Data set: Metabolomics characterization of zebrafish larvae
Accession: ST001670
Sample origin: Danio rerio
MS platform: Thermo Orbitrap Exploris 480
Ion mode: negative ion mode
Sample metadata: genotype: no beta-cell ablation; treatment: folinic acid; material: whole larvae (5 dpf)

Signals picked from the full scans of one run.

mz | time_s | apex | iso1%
554.346 | 173 | 2.3e5 | -
163.025 | 173 | 2.2e5 | -
206.046 | 173 | 2.2e5 | -
522.284 | 173 | 2.2e5 | -
276.629 | 173 | 1.9e5 | -
459.098 | 173 | 1.8e5 | -
452.278 | 173 | 1.5e5 | -
162.023 | 173 | 1.2e5 | -
476.278 | 173 | 1.2e5 | -
509.300 | 173 | 1.1e5 | -
580.362 | 173 | 9.7e4 | -
510.284 | 173 | 9.1e4 | -
485.239 | 173 | 8.4e4 | -
390.170 | 173 | 7.0e4 | -
447.166 | 173 | 6.6e4 | -
478.294 | 173 | 6.6e4 | -
461.114 | 174 | 4.7e5 | 23
607.349 | 174 | 3.6e5 | 34
611.379 | 174 | 3.6e5 | -
481.247 | 174 | 2.9e5 | -
459.141 | 174 | 2.5e5 | -
352.155 | 174 | 2.2e5 | 64
745.383 | 174 | 2.1e5 | -
585.329 | 174 | 2.0e5 | -
566.347 | 174 | 1.9e5 | -
591.317 | 174 | 1.8e5 | -
602.302 | 174 | 1.6e5 | -
605.333 | 174 | 1.3e5 | -
500.278 | 174 | 1.2e5 | -
592.321 | 174 | 1.1e5 | -
741.902 | 174 | 1.0e5 | -
215.050 | 174 | 9.3e4 | -
312.113 | 174 | 8.7e4 | -
882.522 | 174 | 8.7e4 | -
77.015 | 174 | 8.1e4 | -
158.082 | 174 | 7.4e4 | -
594.342 | 174 | 5.7e4 | -
480.239 | 174 | 2.1e5 | 51
230.071 | 174 | 1.2e5 | -
146.926 | 174 | 6.9e4 | -
